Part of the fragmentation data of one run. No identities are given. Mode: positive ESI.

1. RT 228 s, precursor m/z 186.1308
163.119  1.000, 186.131  0.774, 163.095  0.428, 127.100  0.253, 167.110  0.241, 163.030  0.214, 181.096  0.211, 145.103  0.199, 165.109  0.199, 182.120  0.199

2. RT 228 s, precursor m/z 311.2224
293.206  1.000, 311.227  0.793, 211.165  0.529, 275.198  0.342, 193.160  0.332, 189.134  0.292, 155.109  0.282, 295.170  0.229, 100.050  0.214, 251.207  0.194

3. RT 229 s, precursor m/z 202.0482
202.050  1.000, 159.072  0.118, 107.083  0.115, 183.099  0.054

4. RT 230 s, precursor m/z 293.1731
293.172  1.000, 209.112  0.299, 277.175  0.226, 259.207  0.173, 184.006  0.171, 201.037  0.165, 163.114  0.156, 291.154  0.156, 121.060  0.145, 149.089  0.145

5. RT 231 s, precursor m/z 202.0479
202.049  1.000, 180.006  0.109, 141.094  0.098, 109.100  0.094, 148.111  0.067

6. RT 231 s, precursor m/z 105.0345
105.031  1.000, 105.106  0.053

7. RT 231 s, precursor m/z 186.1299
186.128  1.000, 163.116  0.750, 182.127  0.289, 164.118  0.264, 181.122  0.252, 165.123  0.235, 163.078  0.203, 162.017  0.198, 167.102  0.189, 106.034  0.183

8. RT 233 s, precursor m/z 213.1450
213.145  1.000, 105.035  0.314, 176.153  0.220, 194.158  0.217, 150.064  0.127, 194.133  0.125, 105.077  0.112, 137.063  0.112, 115.077  0.099, 143.991  0.099

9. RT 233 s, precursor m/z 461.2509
233.078  1.000, 251.157  0.432, 234.085  0.168, 249.147  0.148, 249.120  0.126, 252.166  0.077, 251.095  0.059, 234.139  0.046, 446.429  0.041

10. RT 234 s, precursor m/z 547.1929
337.104  1.000, 338.108  0.214, 233.076  0.138, 338.064  0.050

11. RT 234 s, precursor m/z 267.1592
249.112  1.000, 249.132  0.847, 205.195  0.725, 159.073  0.633, 99.038  0.592, 249.184  0.521, 248.070  0.511, 265.235  0.511, 249.154  0.490, 189.090  0.480

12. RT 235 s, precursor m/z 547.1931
337.101  1.000, 338.109  0.174, 261.105  0.132, 233.068  0.085, 251.154  0.075, 307.157  0.053, 79.049  0.050, 167.067  0.046, 338.044  0.044

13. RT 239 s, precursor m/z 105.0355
105.035  1.000, 105.002  0.043, 105.201  0.039, 105.187  0.035

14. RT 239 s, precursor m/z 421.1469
421.146  1.000, 419.248  0.125, 419.227  0.108, 229.085  0.041, 209.120  0.041, 419.165  0.036, 165.049  0.030, 173.121  0.030, 189.085  0.030, 233.092  0.028

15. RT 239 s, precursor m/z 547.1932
337.106  1.000, 261.099  0.164, 338.110  0.138, 309.202  0.124, 233.086  0.105, 311.142  0.078, 333.171  0.072, 335.200  0.066, 265.137  0.061, 233.062  0.059

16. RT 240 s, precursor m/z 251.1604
251.158  1.000, 143.082  0.237, 95.087  0.154, 160.071  0.135, 207.051  0.132, 158.994  0.129, 117.101  0.119, 235.097  0.119, 192.088  0.116, 189.138  0.108

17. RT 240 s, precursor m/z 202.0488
202.049  1.000, 109.109  0.166, 134.019  0.146, 96.079  0.085, 183.138  0.085, 142.099  0.078, 165.078  0.076, 117.078  0.073

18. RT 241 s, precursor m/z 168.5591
105.035  1.000, 95.079  0.270, 96.992  0.177, 76.883  0.174, 148.987  0.167, 141.131  0.154, 127.075  0.148, 134.988  0.138

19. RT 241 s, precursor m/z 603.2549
365.136  1.000, 261.107  0.249, 366.138  0.199, 367.145  0.045

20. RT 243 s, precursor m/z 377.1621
258.101  1.000, 249.100  0.445, 258.064  0.318, 295.087  0.313, 191.062  0.268, 105.035  0.234, 196.994  0.234, 277.093  0.229, 307.190  0.224, 303.209  0.192

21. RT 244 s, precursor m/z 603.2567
365.135  1.000, 261.110  0.206, 366.137  0.122, 262.104  0.049

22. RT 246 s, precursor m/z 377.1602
258.102  1.000, 295.087  0.281, 160.990  0.279, 313.093  0.120, 179.002  0.118, 215.026  0.102, 197.013  0.087, 259.097  0.064, 161.993  0.061, 191.060  0.061

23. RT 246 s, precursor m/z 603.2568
365.135  1.000, 261.111  0.345, 366.138  0.234, 261.077  0.072, 367.147  0.061, 262.109  0.046, 367.207  0.044

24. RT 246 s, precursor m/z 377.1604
258.101  1.000, 295.081  0.299, 313.097  0.271, 160.994  0.204, 277.074  0.173, 197.015  0.140, 215.023  0.135, 105.035  0.092, 259.100  0.073, 179.003  0.071

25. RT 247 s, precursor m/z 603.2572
365.136  1.000, 261.108  0.427, 366.140  0.190, 367.140  0.066, 367.215  0.051, 262.117  0.043

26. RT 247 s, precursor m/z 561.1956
323.079  1.000, 341.092  0.597, 261.108  0.581, 515.189  0.491, 342.093  0.277, 160.994  0.203, 313.089  0.203, 215.021  0.165, 324.077  0.164, 295.095  0.154

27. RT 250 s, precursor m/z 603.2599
365.134  1.000, 261.102  0.312, 366.141  0.222, 259.099  0.145, 366.091  0.097, 259.078  0.097, 262.112  0.059, 367.101  0.044

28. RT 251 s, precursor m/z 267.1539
267.154  1.000, 249.155  0.114, 93.066  0.085, 147.078  0.076, 265.138  0.057, 163.067  0.053, 107.078  0.048, 212.991  0.047, 187.106  0.046, 251.210  0.044

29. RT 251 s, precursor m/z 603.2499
365.135  1.000, 261.110  0.386, 366.142  0.373, 365.079  0.253, 262.106  0.125, 367.141  0.084, 259.095  0.059, 387.189  0.059, 368.208  0.047, 337.097  0.046

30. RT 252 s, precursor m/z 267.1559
267.155  1.000, 147.078  0.039, 127.143  0.038, 145.098  0.037, 156.996  0.037, 209.077  0.036, 212.082  0.036, 189.099  0.034, 233.210  0.032, 248.253  0.032

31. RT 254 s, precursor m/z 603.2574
365.138  1.000, 366.139  0.244, 261.107  0.154, 337.114  0.061, 367.165  0.058, 363.171  0.057, 367.131  0.050, 289.147  0.048, 233.065  0.046, 262.101  0.040

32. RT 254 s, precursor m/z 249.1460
249.145  1.000, 157.107  0.114, 109.031  0.111, 153.093  0.109, 196.997  0.084

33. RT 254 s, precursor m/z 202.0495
141.094  1.000, 101.082  0.955, 179.003  0.955, 162.028  0.773, 165.163  0.712, 97.066  0.667, 105.033  0.606, 127.082  0.606, 185.072  0.576, 127.160  0.182

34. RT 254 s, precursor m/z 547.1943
337.104  1.000, 338.112  0.152, 233.079  0.139, 261.118  0.068, 339.126  0.053, 163.076  0.042

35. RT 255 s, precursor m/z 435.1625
435.161  1.000, 235.137  0.058, 245.136  0.048, 377.155  0.042, 433.234  0.039, 415.235  0.028, 433.299  0.025, 227.129  0.017, 397.218  0.017, 261.075  0.016

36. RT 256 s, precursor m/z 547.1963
337.106  1.000, 233.075  0.205, 338.113  0.199, 338.088  0.146, 309.196  0.057, 160.988  0.050, 261.113  0.042

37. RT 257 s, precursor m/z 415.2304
261.110  1.000, 415.227  0.984, 259.094  0.455, 189.110  0.246, 261.044  0.148, 233.079  0.141, 260.102  0.121, 413.191  0.113, 283.162  0.104, 125.095  0.101

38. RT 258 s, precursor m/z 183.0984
183.102  1.000, 95.086  0.169, 150.988  0.155, 177.980  0.088, 89.934  0.080, 97.969  0.074, 125.981  0.060, 138.144  0.032, 159.113  0.032

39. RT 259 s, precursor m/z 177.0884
177.085  1.000, 158.980  0.103, 143.100  0.074, 159.080  0.049

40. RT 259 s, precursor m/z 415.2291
125.099  1.000, 415.227  0.995, 189.102  0.437, 227.130  0.432, 97.103  0.357, 261.108  0.293, 157.102  0.167, 299.186  0.167, 241.160  0.160, 107.091  0.153

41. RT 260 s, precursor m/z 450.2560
227.127  1.000, 415.226  0.824, 189.109  0.354, 245.132  0.335, 228.128  0.209, 229.130  0.204, 433.243  0.198, 261.113  0.184, 416.236  0.170, 123.081  0.157

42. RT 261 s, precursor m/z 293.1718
293.168  1.000, 183.102  0.547, 123.041  0.337, 235.135  0.277, 111.082  0.270, 291.146  0.173, 177.086  0.170, 105.028  0.123, 249.169  0.123, 165.128  0.110

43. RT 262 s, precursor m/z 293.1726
293.169  1.000, 197.015  0.267, 123.041  0.259, 184.106  0.259, 275.200  0.256, 183.096  0.251, 277.216  0.251, 235.134  0.242, 264.094  0.193, 163.118  0.185

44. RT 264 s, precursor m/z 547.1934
337.106  1.000, 338.096  0.162, 233.081  0.123, 335.173  0.066, 309.176  0.043, 233.030  0.041

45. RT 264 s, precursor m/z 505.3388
505.333  1.000, 267.154  0.149, 265.145  0.122, 319.178  0.107, 233.083  0.088, 261.096  0.082, 235.138  0.077, 191.074  0.075, 503.294  0.065, 149.937  0.064

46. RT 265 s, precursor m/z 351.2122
351.212  1.000, 349.199  0.158, 95.088  0.042, 207.095  0.040, 109.098  0.040, 289.176  0.038, 248.201  0.035, 255.125  0.035, 294.142  0.035, 243.069  0.034

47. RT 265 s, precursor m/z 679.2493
365.138  1.000, 337.100  0.534, 366.140  0.203, 338.105  0.120, 351.215  0.103, 351.182  0.052, 352.224  0.045, 367.173  0.044

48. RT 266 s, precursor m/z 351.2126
351.212  1.000, 349.212  0.097, 307.228  0.083, 163.077  0.071, 123.045  0.065, 197.034  0.063, 267.157  0.061, 165.055  0.060, 195.099  0.059, 244.095  0.056

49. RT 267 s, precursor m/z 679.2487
365.134  1.000, 337.109  0.494, 353.225  0.147, 367.145  0.138, 366.133  0.133, 351.209  0.119, 338.099  0.115, 367.097  0.092, 677.410  0.042, 93.074  0.041

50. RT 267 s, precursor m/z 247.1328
247.134  1.000, 124.070  0.147, 223.068  0.061

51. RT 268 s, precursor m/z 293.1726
293.170  1.000, 235.126  0.706, 183.093  0.606, 123.043  0.427, 111.087  0.384, 287.129  0.240, 277.228  0.228, 91.047  0.219, 236.124  0.219, 291.193  0.189

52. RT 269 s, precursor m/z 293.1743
183.099  1.000, 123.044  0.758, 235.135  0.337, 133.105  0.300, 151.072  0.288, 275.197  0.272, 111.083  0.241, 165.094  0.241, 175.120  0.210, 111.039  0.198

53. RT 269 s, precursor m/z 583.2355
583.235  1.000, 523.208  0.234, 201.129  0.155, 267.152  0.114, 463.187  0.104, 464.179  0.076, 581.375  0.073, 580.346  0.068, 403.179  0.065, 337.102  0.063

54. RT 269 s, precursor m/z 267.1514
251.168  1.000, 263.053  0.666, 249.144  0.583, 249.130  0.565, 150.131  0.556, 224.998  0.556, 234.980  0.537, 207.108  0.528, 163.138  0.518, 207.060  0.481

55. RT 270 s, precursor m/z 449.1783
449.178  1.000, 333.089  0.103, 259.155  0.063, 447.277  0.061, 227.132  0.060, 233.077  0.052, 447.234  0.045, 430.258  0.044, 301.048  0.042, 175.083  0.040

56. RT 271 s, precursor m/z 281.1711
265.254  1.000, 165.136  0.593, 199.062  0.585, 198.063  0.561, 211.073  0.561, 123.075  0.537, 274.165  0.537, 278.335  0.537, 261.156  0.529, 175.152  0.504

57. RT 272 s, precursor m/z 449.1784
449.177  1.000, 447.274  0.259, 293.173  0.119, 447.194  0.114, 251.125  0.097, 241.137  0.093, 333.102  0.092, 333.058  0.091, 229.073  0.087, 447.155  0.078

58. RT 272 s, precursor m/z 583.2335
583.237  1.000, 523.203  0.226, 267.142  0.155, 581.357  0.155, 580.351  0.144, 463.195  0.137, 337.102  0.129, 343.147  0.128, 268.133  0.110, 581.261  0.106

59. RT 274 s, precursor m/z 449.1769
149.062  1.000, 149.025  0.637, 193.088  0.463, 237.071  0.288, 429.239  0.277, 193.054  0.197, 411.243  0.180, 245.133  0.138, 194.093  0.122, 227.141  0.119

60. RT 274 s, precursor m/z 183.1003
183.104  1.000, 123.113  0.253, 139.063  0.176, 159.980  0.149, 124.168  0.057

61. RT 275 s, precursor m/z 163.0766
163.078  1.000, 105.037  0.156, 105.018  0.061

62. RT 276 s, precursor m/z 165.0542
165.051  1.000, 105.036  0.135, 122.026  0.097, 121.024  0.059

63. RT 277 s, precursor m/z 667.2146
353.102  1.000, 337.106  0.550, 354.099  0.171, 338.107  0.083, 353.036  0.065, 353.002  0.045, 335.216  0.041

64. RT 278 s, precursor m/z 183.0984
183.102  1.000, 165.095  0.171, 159.970  0.146, 159.062  0.075, 155.073  0.071, 122.103  0.069, 166.081  0.065, 165.126  0.051

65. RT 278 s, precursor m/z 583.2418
583.234  1.000, 523.220  0.523, 267.161  0.326, 463.189  0.214, 267.137  0.179, 415.218  0.151, 353.091  0.137, 365.144  0.128, 163.053  0.126, 580.354  0.126

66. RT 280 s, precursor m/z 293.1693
293.172  1.000, 123.043  0.315, 177.168  0.206, 277.203  0.168, 107.088  0.159, 274.083  0.141, 181.151  0.111, 209.122  0.109, 149.134  0.105, 197.159  0.103

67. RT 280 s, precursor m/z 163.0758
163.079  1.000, 105.025  0.083, 91.049  0.067

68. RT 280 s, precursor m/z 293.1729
293.170  1.000, 123.041  0.265, 177.165  0.205, 235.130  0.179, 177.090  0.168, 277.204  0.162, 111.074  0.144, 252.140  0.125, 251.985  0.123, 276.126  0.123

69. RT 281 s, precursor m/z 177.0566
149.027  1.000, 101.061  0.249, 177.057  0.179

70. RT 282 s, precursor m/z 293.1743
277.222  1.000, 147.120  0.620, 202.128  0.527, 183.098  0.520, 109.105  0.467, 291.151  0.460, 151.052  0.420, 275.165  0.420, 101.024  0.414, 151.072  0.407

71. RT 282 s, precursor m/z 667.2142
337.108  1.000, 353.100  0.741, 609.257  0.199, 335.218  0.185, 338.103  0.182, 354.105  0.135, 353.033  0.078, 429.195  0.070, 353.195  0.064, 337.225  0.056

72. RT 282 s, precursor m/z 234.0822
234.081  1.000, 159.116  0.089, 232.125  0.059, 225.001  0.058, 175.077  0.056, 217.124  0.056, 204.128  0.052, 123.854  0.044, 179.005  0.044, 193.067  0.042

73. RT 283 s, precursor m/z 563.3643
563.370  1.000, 561.336  0.206, 337.110  0.137, 337.085  0.132, 295.186  0.081, 548.369  0.075, 561.232  0.069, 458.182  0.069, 543.281  0.069, 318.152  0.063

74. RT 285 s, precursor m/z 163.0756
163.073  1.000, 105.033  0.355, 135.102  0.087

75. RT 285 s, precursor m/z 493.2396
493.240  1.000, 491.279  0.161, 317.185  0.134, 491.213  0.132, 190.112  0.112, 469.156  0.111, 491.255  0.108, 283.138  0.105, 233.090  0.100, 201.159  0.094

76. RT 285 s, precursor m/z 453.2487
453.251  1.000, 451.219  0.299, 451.242  0.225, 432.173  0.201, 283.138  0.182, 291.208  0.182, 250.226  0.179, 166.043  0.170, 261.101  0.170, 267.054  0.164

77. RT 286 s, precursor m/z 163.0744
163.078  1.000, 105.032  0.212, 106.034  0.149, 105.007  0.084

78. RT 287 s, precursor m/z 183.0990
183.096  1.000, 165.121  0.323, 123.036  0.230, 177.980  0.226, 95.050  0.210, 137.067  0.161, 159.934  0.161

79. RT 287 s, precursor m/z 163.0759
163.078  1.000, 105.033  0.371

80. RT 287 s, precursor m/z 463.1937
463.192  1.000, 347.110  0.117, 461.284  0.098, 461.252  0.078, 243.085  0.073, 233.065  0.065, 234.082  0.050, 251.123  0.046, 443.274  0.046, 287.123  0.043

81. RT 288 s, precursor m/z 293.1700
293.169  1.000, 105.019  0.325, 249.229  0.278, 193.088  0.273, 273.172  0.269, 235.114  0.248, 101.058  0.244, 183.106  0.244, 143.106  0.239, 235.131  0.231

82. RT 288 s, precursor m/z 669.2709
669.269  1.000, 609.224  0.258, 353.100  0.212, 549.232  0.185, 489.193  0.169, 337.106  0.165, 667.338  0.127, 354.095  0.121, 609.170  0.118, 348.163  0.108

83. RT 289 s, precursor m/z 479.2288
233.078  1.000, 234.080  0.167, 269.141  0.164, 477.284  0.048, 270.129  0.041

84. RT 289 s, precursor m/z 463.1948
463.198  1.000, 341.155  0.124, 342.133  0.108, 461.249  0.081, 461.288  0.081, 185.139  0.079, 173.005  0.076, 291.130  0.069, 219.103  0.065, 261.101  0.063

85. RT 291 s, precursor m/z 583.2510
337.105  1.000, 338.107  0.218, 335.220  0.133, 269.138  0.078

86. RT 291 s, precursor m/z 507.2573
261.108  1.000, 262.113  0.203, 269.132  0.110, 261.048  0.080, 262.067  0.076, 263.149  0.062

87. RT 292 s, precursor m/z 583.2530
337.107  1.000, 338.103  0.288, 269.136  0.132, 267.161  0.110, 581.337  0.101, 339.110  0.066, 463.189  0.060, 583.249  0.059, 345.123  0.057, 335.190  0.053

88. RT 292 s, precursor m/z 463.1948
243.083  1.000, 247.129  0.713, 461.121  0.685, 170.104  0.630, 307.190  0.593, 460.297  0.583, 262.246  0.537, 342.181  0.537, 225.096  0.519, 329.150  0.482

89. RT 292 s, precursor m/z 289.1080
289.106  1.000, 121.105  0.508, 187.136  0.347, 125.090  0.314, 139.035  0.314, 135.122  0.302, 113.043  0.278, 233.048  0.230, 205.046  0.198, 235.208  0.185

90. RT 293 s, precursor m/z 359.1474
163.077  1.000, 105.038  0.707, 357.172  0.316, 135.107  0.312, 158.086  0.275, 281.941  0.248, 277.180  0.239, 199.022  0.229, 357.213  0.229, 313.234  0.211

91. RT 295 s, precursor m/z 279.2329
135.120  1.000, 277.177  0.723, 149.135  0.646, 109.100  0.616, 123.076  0.616, 97.089  0.569, 81.060  0.562, 261.219  0.554, 151.110  0.492, 163.120  0.477

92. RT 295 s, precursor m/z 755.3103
755.311  1.000, 695.297  0.285, 253.162  0.112, 515.222  0.097, 696.289  0.092, 635.252  0.086, 195.114  0.071, 313.188  0.065, 455.188  0.058, 455.208  0.054

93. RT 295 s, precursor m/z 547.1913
337.105  1.000, 335.091  0.275, 338.105  0.146, 233.078  0.122, 337.245  0.050, 336.095  0.045

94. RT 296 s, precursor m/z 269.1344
251.202  1.000, 267.135  0.472, 83.093  0.416, 223.107  0.332, 93.066  0.268, 94.987  0.248, 151.104  0.220, 247.224  0.208, 267.173  0.208, 235.166  0.180

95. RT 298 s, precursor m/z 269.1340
269.138  1.000, 267.161  0.164, 173.128  0.106, 247.067  0.079, 171.079  0.070, 245.041  0.069, 109.089  0.068, 121.041  0.058, 210.140  0.055, 255.184  0.055

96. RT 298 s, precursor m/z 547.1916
337.105  1.000, 338.109  0.210, 233.073  0.134, 307.171  0.050

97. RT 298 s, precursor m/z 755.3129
755.311  1.000, 695.278  0.358, 575.216  0.146, 635.272  0.137, 696.310  0.116, 253.152  0.109, 753.329  0.099, 455.184  0.089, 696.265  0.083, 515.213  0.082

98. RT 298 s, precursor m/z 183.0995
183.096  1.000, 159.957  0.269, 132.960  0.211, 119.955  0.180, 113.961  0.146, 165.150  0.130, 135.966  0.108

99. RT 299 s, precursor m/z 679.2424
365.136  1.000, 337.101  0.258, 366.141  0.153, 338.109  0.116

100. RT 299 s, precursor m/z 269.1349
269.134  1.000, 251.167  0.102, 114.104  0.098, 233.157  0.087, 171.051  0.086, 260.057  0.071, 170.123  0.066, 205.195  0.065, 186.090  0.061, 165.132  0.058

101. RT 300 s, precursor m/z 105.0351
105.036  1.000, 105.068  0.255, 104.986  0.221

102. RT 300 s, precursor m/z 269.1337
269.134  1.000, 111.086  0.097, 267.198  0.083, 177.128  0.077, 249.181  0.066, 267.168  0.064, 128.098  0.063, 233.152  0.062, 167.115  0.061, 97.060  0.051

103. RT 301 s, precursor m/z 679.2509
365.133  1.000, 337.103  0.430, 366.135  0.187, 338.103  0.086, 337.046  0.072, 365.062  0.048, 363.181  0.046, 677.339  0.040

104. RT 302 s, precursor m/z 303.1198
303.118  1.000, 105.034  0.177, 207.146  0.175, 222.173  0.175, 185.133  0.169, 227.108  0.151, 270.150  0.145, 149.058  0.142, 296.036  0.142, 154.982  0.121

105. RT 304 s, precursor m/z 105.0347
105.035  1.000, 95.173  0.103

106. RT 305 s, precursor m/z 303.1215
203.103  1.000, 201.153  0.904, 277.130  0.863, 243.031  0.836, 282.978  0.822, 217.163  0.781, 148.035  0.767, 267.199  0.726, 178.084  0.657, 281.135  0.603

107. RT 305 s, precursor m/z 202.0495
202.051  1.000, 153.042  0.129, 155.110  0.114, 197.016  0.092, 125.961  0.057

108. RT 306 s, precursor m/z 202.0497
183.108  1.000, 189.082  0.613, 185.061  0.602, 145.111  0.489, 196.083  0.489

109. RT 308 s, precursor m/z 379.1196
379.121  1.000, 377.166  0.134, 367.065  0.130, 91.053  0.126, 369.000  0.126, 311.197  0.122, 355.202  0.111, 123.044  0.105, 193.115  0.099, 340.220  0.095

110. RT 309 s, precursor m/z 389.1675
389.170  1.000, 263.241  0.156, 85.020  0.154, 315.107  0.137, 157.086  0.126, 353.255  0.122, 161.050  0.113, 369.282  0.113, 359.147  0.103, 233.109  0.099

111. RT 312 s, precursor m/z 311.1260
311.129  1.000, 295.226  0.246, 165.121  0.144, 309.207  0.125, 235.182  0.086, 142.905  0.078, 279.254  0.078, 249.210  0.077, 277.193  0.077, 142.941  0.076

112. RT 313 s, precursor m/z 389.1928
389.195  1.000, 341.117  0.212, 233.075  0.142, 364.146  0.097, 197.085  0.089, 181.115  0.057, 164.056  0.053, 137.058  0.050, 155.014  0.050, 258.079  0.050

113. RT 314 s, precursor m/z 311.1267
311.131  1.000, 173.116  0.293, 291.190  0.282, 163.102  0.264, 139.109  0.197, 208.149  0.177, 164.080  0.168, 309.208  0.168, 295.243  0.166, 277.221  0.157

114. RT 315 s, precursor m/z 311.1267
311.127  1.000, 91.056  0.243, 173.058  0.189, 163.030  0.173, 292.195  0.173, 291.191  0.159, 293.160  0.148, 309.188  0.148, 133.103  0.141, 157.119  0.134

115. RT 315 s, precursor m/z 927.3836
927.376  1.000, 924.018  0.376, 867.362  0.227, 923.009  0.211, 627.251  0.147, 365.217  0.130, 868.365  0.126, 508.246  0.114, 687.305  0.111, 747.335  0.106

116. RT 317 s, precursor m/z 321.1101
321.108  1.000, 319.300  0.594, 301.296  0.317, 171.056  0.159, 259.110  0.154, 191.107  0.149, 223.231  0.149, 215.169  0.120, 199.129  0.118, 95.086  0.115

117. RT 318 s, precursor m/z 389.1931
389.192  1.000, 387.254  0.085, 370.242  0.057, 387.206  0.050, 93.072  0.048, 213.190  0.048, 299.091  0.046, 155.072  0.041, 372.322  0.040, 149.025  0.038

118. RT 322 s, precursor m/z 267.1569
267.156  1.000, 249.148  0.216, 249.172  0.196, 155.149  0.138, 265.144  0.130, 163.138  0.127, 99.083  0.125, 193.130  0.115, 123.108  0.093, 251.203  0.082

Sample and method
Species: Homo sapiens
Mass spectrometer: maXis
Material: skin swab
Clinical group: deceased
Treatment: decomposition of donor body outdoors
Extract: 80% methanol
Method: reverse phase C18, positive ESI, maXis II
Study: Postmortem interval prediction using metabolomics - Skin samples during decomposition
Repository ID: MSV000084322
